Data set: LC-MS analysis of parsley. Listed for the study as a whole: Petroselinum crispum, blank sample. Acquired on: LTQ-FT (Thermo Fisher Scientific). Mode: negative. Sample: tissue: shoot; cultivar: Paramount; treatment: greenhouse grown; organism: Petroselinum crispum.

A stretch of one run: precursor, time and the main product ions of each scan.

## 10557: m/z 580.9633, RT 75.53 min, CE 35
ProductMz	int
280.9004	1.00
331.0214	0.91
381.0902	0.65
563.3773	0.48
535.5042	0.35
537.3054	0.32
562.5018	0.28
431.1240	0.28
483.8481	0.26
543.1447	0.21
169.1620	0.21
534.1852	0.19
448.6732	0.18
268.9817	0.17
516.4017	0.17
400.1740	0.16
322.8297	0.16
219.0393	0.16
493.5953	0.16
560.9695	0.13
365.4265	0.12
408.3184	0.11
544.9374	0.10
467.4500	0.10
356.2097	0.10
318.9189	0.09
492.3078	0.09
193.8430	0.09

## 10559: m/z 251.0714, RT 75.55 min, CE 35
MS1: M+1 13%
ProductMz	int
223.1656	1.00
207.1644	0.89
222.1479	0.50
208.0603	0.42
194.1413	0.17
209.1960	0.16
233.1117	0.16
206.1737	0.13
149.1084	0.12
236.0094	0.11
223.9691	0.09
189.0444	0.07
181.0737	0.07
117.0231	0.07

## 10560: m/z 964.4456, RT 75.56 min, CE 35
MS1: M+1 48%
ProductMz	int
947.3301	1.00
921.4642	0.82
903.3335	0.52
878.5594	0.24
846.4953	0.18
839.5018	0.17
803.3953	0.14
821.4017	0.14
890.2626	0.12
308.3084	0.11
920.8272	0.10
477.3394	0.08
458.2615	0.07
671.3886	0.07
877.9182	0.06
390.4406	0.06
860.5915	0.06
733.1879	0.06
545.2821	0.05
592.6416	0.05
372.4446	0.05
715.5202	0.04
732.2899	0.04

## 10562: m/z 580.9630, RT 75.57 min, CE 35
ProductMz	int
281.0924	1.00
537.1642	0.92
381.0894	0.86
331.0247	0.73
319.0253	0.41
562.4130	0.35
534.3931	0.32
535.1693	0.32
563.4054	0.25
527.4488	0.25
559.8437	0.25
218.9529	0.21
168.8532	0.19
418.3202	0.18
484.3127	0.18
301.2405	0.17
339.2977	0.15
332.0321	0.15
509.2416	0.15
544.2153	0.15
215.1588	0.14
505.0694	0.14
430.9994	0.13
523.4229	0.13
403.4455	0.11
470.4120	0.11
479.1413	0.11
535.8801	0.11

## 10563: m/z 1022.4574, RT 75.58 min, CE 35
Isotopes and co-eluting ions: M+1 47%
ProductMz	int
905.5140	1.00
877.5677	0.36
904.6697	0.32
876.7876	0.18
907.2465	0.11
1005.7178	0.10
979.4818	0.09
919.3527	0.07
1005.0280	0.07
848.6611	0.04
887.3263	0.04

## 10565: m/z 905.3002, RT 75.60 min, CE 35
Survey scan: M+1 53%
ProductMz	int
887.2111	1.00
875.1588	0.42
886.0290	0.05

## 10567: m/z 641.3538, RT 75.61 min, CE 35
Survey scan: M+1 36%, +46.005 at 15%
ProductMz	int
624.3438	1.00
388.2919	0.06
211.2369	0.06

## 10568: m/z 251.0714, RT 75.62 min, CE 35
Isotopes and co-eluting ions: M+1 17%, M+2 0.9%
ProductMz	int
208.0770	1.00
207.2527	0.58
224.0266	0.53
223.1197	0.33
151.0275	0.24
212.1522	0.21
234.0366	0.20
209.0921	0.17
184.2219	0.16
221.9811	0.14
162.0519	0.12
148.9520	0.11
210.1633	0.11
191.1514	0.10
188.8907	0.09
205.9611	0.06
237.1008	0.06
211.1740	0.05
166.0449	0.04
180.1552	0.04

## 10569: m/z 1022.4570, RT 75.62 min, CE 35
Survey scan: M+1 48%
ProductMz	int
905.3829	1.00
877.5258	0.49
1005.5049	0.18
919.4351	0.14
904.3390	0.14
876.4811	0.11
887.4132	0.10
907.5376	0.09
848.3013	0.09
979.4733	0.07
861.5135	0.05

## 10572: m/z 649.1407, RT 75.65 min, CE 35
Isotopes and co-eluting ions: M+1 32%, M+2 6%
ProductMz	int
605.2563	1.00

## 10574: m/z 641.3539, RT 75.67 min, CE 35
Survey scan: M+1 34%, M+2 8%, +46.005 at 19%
ProductMz	int
624.4986	1.00
623.8583	0.08
598.4388	0.06
388.3354	0.06

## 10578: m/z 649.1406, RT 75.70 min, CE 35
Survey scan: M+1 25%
ProductMz	int
605.2258	1.00

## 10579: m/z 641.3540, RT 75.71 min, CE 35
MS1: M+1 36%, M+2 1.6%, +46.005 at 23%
ProductMz	int
624.3906	1.00
598.2968	0.04

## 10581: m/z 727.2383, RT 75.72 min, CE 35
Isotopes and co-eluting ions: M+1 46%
ProductMz	int
551.1131	1.00
501.2236	0.72
683.1841	0.21
395.1951	0.19
519.2191	0.15
341.3224	0.13
709.2022	0.10
515.1595	0.10
537.3099	0.09
663.0828	0.08
353.1953	0.07
371.2104	0.07
339.0781	0.07
681.2466	0.06
680.1987	0.06
533.1971	0.05
297.2387	0.05

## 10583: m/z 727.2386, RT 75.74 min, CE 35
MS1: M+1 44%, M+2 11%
ProductMz	int
551.1785	1.00
501.2031	0.94
353.1906	0.14
533.2556	0.14
515.1968	0.14
519.2422	0.14
709.2573	0.13
341.2558	0.11
395.2868	0.11
537.1824	0.09
683.2410	0.08
371.1997	0.08
489.3248	0.06
457.2863	0.06
662.9981	0.06
643.1528	0.05
409.1888	0.05

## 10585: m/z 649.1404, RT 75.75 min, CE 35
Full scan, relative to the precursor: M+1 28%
ProductMz	int
605.2452	1.00
589.2293	0.06
630.9930	0.06

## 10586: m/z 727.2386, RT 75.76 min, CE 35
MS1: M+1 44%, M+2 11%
ProductMz	int
501.1725	1.00
551.1331	0.93
502.1440	0.38
552.2570	0.30
519.1691	0.21
353.2348	0.18
395.1602	0.18
537.1720	0.14
371.1698	0.13
341.2580	0.12
709.0646	0.12
683.3541	0.12
533.2148	0.10
515.1553	0.09
457.2447	0.09
710.0799	0.06
520.1342	0.06
489.3181	0.05
351.1958	0.05
297.2982	0.05
516.1048	0.04
538.2508	0.04

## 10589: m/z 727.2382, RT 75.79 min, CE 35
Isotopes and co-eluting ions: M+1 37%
ProductMz	int
501.2770	1.00
551.2316	0.97
519.2749	0.22
395.1354	0.15
533.2659	0.14
371.2360	0.14
537.2686	0.13
515.2419	0.13
709.1467	0.12
353.1260	0.11
457.1786	0.09
683.2309	0.09
341.2046	0.08
503.2259	0.06
643.1112	0.04
297.2809	0.04
489.3467	0.04

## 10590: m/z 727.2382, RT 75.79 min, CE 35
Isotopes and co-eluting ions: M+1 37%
ProductMz	int
501.2391	1.00
551.1732	0.78
502.2033	0.24
552.2820	0.22
519.3556	0.14
395.2137	0.14
537.1568	0.13
533.1710	0.12
371.1453	0.12
709.1964	0.11
683.1746	0.11
353.2135	0.10
515.2501	0.09
341.1569	0.06
684.2175	0.06
309.2551	0.04
457.3383	0.04
710.0746	0.04

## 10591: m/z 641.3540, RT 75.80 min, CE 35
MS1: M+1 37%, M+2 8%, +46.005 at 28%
ProductMz	int
623.3132	1.00

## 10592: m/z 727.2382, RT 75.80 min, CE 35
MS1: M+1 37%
ProductMz	int
502.1423	1.00
552.2078	0.65
501.1842	0.50
503.1848	0.39
551.2352	0.35
553.2375	0.30
396.1533	0.29
684.2838	0.20
520.2454	0.16
710.3543	0.15
534.3560	0.15
538.3215	0.11
516.0818	0.10
371.2041	0.10
711.0766	0.10
537.3767	0.09
685.1342	0.08
306.1767	0.08
490.3771	0.08
519.1537	0.08
395.0869	0.08
533.4245	0.07
341.1868	0.07
372.1845	0.06
297.1850	0.06
256.1428	0.06
310.2177	0.06
539.1900	0.06

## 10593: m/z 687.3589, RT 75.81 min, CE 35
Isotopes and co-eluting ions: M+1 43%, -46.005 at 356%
ProductMz	int
641.0900	1.00
249.1664	0.63
669.2115	0.60
643.2000	0.57
484.9735	0.47
641.9742	0.46
503.0616	0.33
667.1059	0.32
263.1830	0.28
583.3040	0.27
543.3489	0.26
627.0424	0.25
321.0352	0.24
498.0729	0.24
499.3542	0.24
536.4410	0.24
255.1679	0.22
319.1264	0.21
252.8484	0.19
623.5822	0.18
608.2040	0.18
644.3765	0.17
656.9116	0.17
659.2395	0.17
389.1854	0.16
540.6310	0.16
611.0496	0.16
600.6466	0.15

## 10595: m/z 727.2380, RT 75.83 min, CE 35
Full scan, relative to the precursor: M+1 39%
ProductMz	int
501.2230	1.00
551.1539	0.80
502.1801	0.25
519.1743	0.20
552.2050	0.19
395.1788	0.16
537.2274	0.13
683.2409	0.12
709.1857	0.12
371.1819	0.11
533.2064	0.10
341.1957	0.10
353.1968	0.09
489.2427	0.07
515.1724	0.07
457.2151	0.07
409.2094	0.05
417.2004	0.04

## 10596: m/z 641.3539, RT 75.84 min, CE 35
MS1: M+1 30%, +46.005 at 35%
ProductMz	int
623.3349	1.00
211.1935	0.04

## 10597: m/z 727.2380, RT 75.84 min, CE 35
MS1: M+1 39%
ProductMz	int
502.2323	1.00
552.2071	0.54
501.2190	0.47
553.3062	0.35
551.4945	0.32
503.1511	0.28
520.2882	0.20
684.1231	0.15
710.1179	0.13
538.2816	0.13
341.3035	0.11
396.2397	0.10
519.2395	0.09
534.3345	0.09
395.1776	0.08
372.1166	0.08
516.2287	0.07
711.3752	0.07
685.2542	0.07
490.2313	0.06
371.3235	0.05
353.2505	0.05
340.1791	0.04
342.1796	0.04
354.2082	0.04
311.1877	0.04
257.2868	0.04
521.1985	0.04

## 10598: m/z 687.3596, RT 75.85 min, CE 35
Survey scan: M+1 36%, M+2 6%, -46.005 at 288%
ProductMz	int
640.6055	1.00
643.4446	0.98
669.3264	0.75
641.5363	0.62
664.7528	0.58
625.4627	0.46
485.2918	0.41
611.2263	0.41
583.2030	0.38
660.7095	0.36
259.0572	0.29
255.0613	0.28
659.4415	0.27
529.8432	0.25
433.7021	0.24
623.1769	0.21
653.4468	0.20
599.9697	0.20
494.1738	0.19
517.1689	0.19
538.5754	0.19
670.3136	0.17
503.2812	0.17
383.2359	0.16
579.3598	0.15
301.0494	0.15
569.2227	0.15
415.3768	0.14

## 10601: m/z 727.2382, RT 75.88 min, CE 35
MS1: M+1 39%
ProductMz	int
502.1996	1.00
552.2585	0.63
501.2284	0.40
551.3376	0.28
503.1885	0.25
520.2424	0.22
553.1692	0.20
684.2154	0.17
396.1586	0.16
538.2619	0.14
710.1552	0.11
534.1497	0.10
371.2322	0.10
516.3295	0.10
395.0911	0.09
685.2659	0.09
341.1888	0.08
353.2481	0.08
342.1884	0.08
519.2443	0.08
340.1211	0.07
354.1985	0.06
372.1839	0.06
711.1401	0.06
515.3439	0.05
458.2725	0.05
517.3172	0.05
537.3940	0.05

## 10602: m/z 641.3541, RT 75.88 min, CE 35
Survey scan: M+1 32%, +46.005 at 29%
ProductMz	int
623.3386	1.00
211.2333	0.06

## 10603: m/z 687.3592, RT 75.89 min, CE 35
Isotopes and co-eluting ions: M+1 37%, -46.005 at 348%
ProductMz	int
669.2076	1.00
640.7492	0.39
280.9974	0.32
485.2451	0.28
409.3537	0.21
642.0110	0.20
643.2137	0.19
458.1248	0.17
426.3060	0.17
418.5064	0.16
655.4075	0.16
627.1006	0.15
599.2032	0.15
483.0984	0.12
407.1885	0.12
643.9604	0.11
538.0980	0.11
445.1323	0.11
543.1677	0.11
659.9312	0.10
667.8358	0.10
608.8923	0.09
623.7449	0.09
653.4995	0.09
505.2977	0.09
383.4329	0.09
559.3637	0.09
552.9666	0.09

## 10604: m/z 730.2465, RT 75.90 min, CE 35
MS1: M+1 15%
ProductMz	int
503.3165	1.00
553.1719	0.91
554.1386	0.75
502.3624	0.71
504.2428	0.62
712.0174	0.61
521.3604	0.51
686.3691	0.48
684.3359	0.45
552.1415	0.40
669.7003	0.29
535.0989	0.27
520.2845	0.26
694.2705	0.25
343.2261	0.25
685.5437	0.20
536.1605	0.20
398.1935	0.19
501.2141	0.19
539.2068	0.19
311.1519	0.19
518.1409	0.17
342.3235	0.17
625.2447	0.17
355.1294	0.16
551.2444	0.16
492.2839	0.15
372.0076	0.15

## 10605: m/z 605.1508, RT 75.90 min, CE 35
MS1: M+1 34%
ProductMz	int
564.2493	1.00
270.0784	0.90
546.0700	0.59
269.0951	0.59
474.2479	0.40
472.9454	0.12
563.1844	0.10
587.5028	0.09
444.2938	0.07

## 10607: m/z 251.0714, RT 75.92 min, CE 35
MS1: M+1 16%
ProductMz	int
223.0966	1.00
222.1160	0.65
207.0685	0.60
208.0236	0.38
209.0397	0.25
206.1851	0.21
148.9349	0.16
233.1380	0.15
191.1698	0.08
192.9464	0.06

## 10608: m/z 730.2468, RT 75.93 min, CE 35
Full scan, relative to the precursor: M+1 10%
ProductMz	int
504.2588	1.00
502.3041	0.76
553.2498	0.58
503.2319	0.55
552.2587	0.45
521.2328	0.33
554.3811	0.32
397.1998	0.32
501.2545	0.29
712.3441	0.28
711.6317	0.21
341.3104	0.20
458.0560	0.20
535.1540	0.19
493.2048	0.17
685.3602	0.16
430.8632	0.15
539.3585	0.15
517.2775	0.14
520.0785	0.13
518.2059	0.13
357.2794	0.12
280.0168	0.12
354.3148	0.11
297.2981	0.10
684.3865	0.10
295.3070	0.10
522.1500	0.10

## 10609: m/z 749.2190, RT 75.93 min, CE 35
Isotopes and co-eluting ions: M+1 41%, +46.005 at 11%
ProductMz	int
525.2184	1.00
734.0969	0.80
363.1573	0.68
705.1951	0.62
515.2631	0.51
408.1480	0.37
393.1646	0.29
319.1451	0.24
481.2280	0.22
555.2797	0.17
702.9404	0.17
730.1648	0.17
690.2899	0.15
703.6134	0.15
352.9360	0.15
304.2200	0.12
495.2442	0.09
471.2293	0.09
533.6141	0.08
688.3740	0.07
418.1282	0.07
270.0801	0.06
687.2553	0.06
540.2874	0.06
496.3516	0.06
279.2939	0.06
537.3211	0.06
318.1617	0.05

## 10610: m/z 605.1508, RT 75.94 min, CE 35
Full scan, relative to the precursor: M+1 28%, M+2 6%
ProductMz	int
270.2001	1.00
269.0948	0.95
564.4057	0.93
546.0880	0.73
563.7851	0.50
474.2525	0.47
473.1548	0.14
444.1172	0.10
311.0160	0.07
456.3622	0.07
588.0274	0.06
312.2144	0.06

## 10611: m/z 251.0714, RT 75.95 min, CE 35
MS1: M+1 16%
ProductMz	int
224.0829	1.00
208.1601	0.83
209.0649	0.68
223.0488	0.53
234.1435	0.49
207.1929	0.46
210.0503	0.42
181.1275	0.26
195.0594	0.24
222.1608	0.16
191.9571	0.15
166.1292	0.15
182.1871	0.11
96.8650	0.10
206.1421	0.08
180.2287	0.08
233.1145	0.08
235.9908	0.06
173.8954	0.06
151.1654	0.05
193.9429	0.05

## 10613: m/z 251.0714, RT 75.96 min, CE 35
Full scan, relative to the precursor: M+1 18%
ProductMz	int
207.0115	1.00
208.1487	0.72
222.0351	0.61
223.0693	0.56
209.0700	0.15
180.9726	0.12
194.1896	0.10
235.2259	0.10
233.2472	0.08
183.2231	0.06
179.1503	0.06
167.0498	0.06
177.0207	0.06
165.2047	0.06

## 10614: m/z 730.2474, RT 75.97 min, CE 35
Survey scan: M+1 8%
ProductMz	int
503.1879	1.00
553.3741	0.75
504.2539	0.68
554.2631	0.55
502.2693	0.49
711.8143	0.36
686.2339	0.35
683.7554	0.31
372.2452	0.27
552.5179	0.24
551.5922	0.19
521.2759	0.18
667.5707	0.17
493.4128	0.16
520.5557	0.16
517.2183	0.16
501.2535	0.15
522.3146	0.13
535.1176	0.12
341.1808	0.12
373.4319	0.12
355.1520	0.11
459.7319	0.11
515.8573	0.09
671.0925	0.09
712.5746	0.09
657.1874	0.09
356.2611	0.08

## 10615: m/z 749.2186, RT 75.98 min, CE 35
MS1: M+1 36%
ProductMz	int
525.2039	1.00
734.1816	0.84
705.2505	0.63
515.1730	0.52
363.2261	0.37
393.2139	0.33
304.1560	0.25
481.1805	0.25
407.9981	0.21
703.6748	0.17
555.0846	0.16
309.1369	0.12
573.3574	0.10
730.3331	0.08
731.0783	0.08
702.7610	0.07
353.1832	0.07
495.3779	0.07
645.6193	0.07
677.1940	0.06
278.9986	0.06
319.1852	0.06
735.8386	0.06
289.1855	0.06
266.2781	0.05
348.0546	0.05
656.3846	0.05
277.8990	0.05

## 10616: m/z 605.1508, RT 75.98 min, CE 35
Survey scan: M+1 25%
ProductMz	int
564.2536	1.00
269.0955	0.85
270.1574	0.73
546.2213	0.44
474.1699	0.41
473.2501	0.19
563.3428	0.11
311.1096	0.05
545.2900	0.05

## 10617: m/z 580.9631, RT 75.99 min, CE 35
ProductMz	int
381.0190	1.00
281.1094	0.57
286.0564	0.35
331.1394	0.34
562.1339	0.33
521.2297	0.29
493.3603	0.28
319.0457	0.28
536.4312	0.26
561.1955	0.23
534.1373	0.18
191.1424	0.17
250.3121	0.17
497.0928	0.16
545.1786	0.15
537.3800	0.15
563.0817	0.14
488.6730	0.14
496.2255	0.13
513.4180	0.13
282.2640	0.12
404.9294	0.10
269.0290	0.09
423.2275	0.09
399.2073	0.08
253.0228	0.08
535.1568	0.08
565.2300	0.08

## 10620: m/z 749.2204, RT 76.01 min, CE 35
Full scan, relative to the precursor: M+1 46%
ProductMz	int
525.2636	1.00
734.2187	0.61
515.1997	0.59
363.2601	0.43
705.3851	0.33
408.0281	0.23
481.3752	0.22
703.5572	0.18
304.0520	0.17
319.0303	0.16
353.2640	0.15
510.1888	0.14
690.3375	0.14
393.2703	0.12
702.4540	0.11
731.1017	0.10
495.3643	0.08
333.1821	0.08
466.3051	0.08
709.2841	0.07
687.9047	0.07
555.2973	0.07
689.6154	0.07
308.9655	0.07
685.0425	0.06
573.3422	0.06
503.3386	0.05
289.0575	0.05

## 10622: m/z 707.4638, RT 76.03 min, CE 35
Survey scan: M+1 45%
ProductMz	int
279.3106	1.00
277.2166	0.60
445.2770	0.16
688.8986	0.12
639.1934	0.10
663.2650	0.09
447.2818	0.08
643.1248	0.08
647.3568	0.07
661.4072	0.06
645.4103	0.05
630.8832	0.05
674.9288	0.04
554.9852	0.04
649.2675	0.04
323.2384	0.04

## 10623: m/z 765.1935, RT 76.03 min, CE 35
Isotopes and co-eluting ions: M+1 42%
ProductMz	int
750.2956	1.00
541.1298	0.79
721.3093	0.62
409.2496	0.58
379.1588	0.50
503.2806	0.31
509.1161	0.31
394.1430	0.29
364.2238	0.23
434.3923	0.23
747.5502	0.23
515.2307	0.22
423.8447	0.19
497.1624	0.18
537.4845	0.17
570.5349	0.15
485.3896	0.14
349.3028	0.13
746.7778	0.13
723.9407	0.12
676.9864	0.11
228.9156	0.11
526.0664	0.10
718.3755	0.09
614.0508	0.08
598.2781	0.08
543.0842	0.08
731.3101	0.08

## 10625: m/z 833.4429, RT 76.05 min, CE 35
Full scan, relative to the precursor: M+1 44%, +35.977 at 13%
ProductMz	int
321.2187	1.00
815.3580	0.83
260.3106	0.45
303.1902	0.12
786.9224	0.06
583.2604	0.06
553.4665	0.06
816.4210	0.05
255.1561	0.04

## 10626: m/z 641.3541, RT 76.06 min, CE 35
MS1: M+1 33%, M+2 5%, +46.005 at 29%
ProductMz	int
624.4789	1.00
211.2683	0.04

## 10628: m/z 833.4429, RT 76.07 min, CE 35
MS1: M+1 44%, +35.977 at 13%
ProductMz	int
321.1926	1.00
816.4887	0.82
322.2765	0.72
260.2640	0.37
815.7800	0.23
261.0924	0.19
303.3020	0.08
554.4658	0.07
788.2037	0.07
539.8810	0.07
553.2947	0.06
583.8133	0.06
584.5005	0.06
391.1391	0.06
698.7320	0.05
348.1548	0.05
572.3244	0.05

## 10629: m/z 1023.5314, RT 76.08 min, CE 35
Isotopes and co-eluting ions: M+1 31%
ProductMz	int
1005.4926	1.00
905.3018	0.27
321.3085	0.20
877.3593	0.13
848.2213	0.12
903.7977	0.08
745.3873	0.07
397.3170	0.07
703.1316	0.06
887.8748	0.05
415.1736	0.05
611.0282	0.04
1014.5339	0.04
919.5402	0.04

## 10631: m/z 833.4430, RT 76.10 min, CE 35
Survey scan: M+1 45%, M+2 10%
ProductMz	int
321.2452	1.00
815.4053	0.86
260.1628	0.40
303.2077	0.13
583.3580	0.07
540.2605	0.05

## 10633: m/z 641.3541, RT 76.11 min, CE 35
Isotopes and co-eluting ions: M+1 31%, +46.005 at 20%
ProductMz	int
624.3654	1.00
211.1844	0.05

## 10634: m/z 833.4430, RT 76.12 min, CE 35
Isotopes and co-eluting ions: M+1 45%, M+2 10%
ProductMz	int
816.4641	1.00
321.2086	0.84
322.2765	0.49
260.1725	0.33
815.5685	0.17
261.2564	0.16
303.2607	0.09
553.3395	0.07
304.2815	0.06
583.2289	0.05
788.4223	0.05
584.3970	0.05
540.1039	0.04
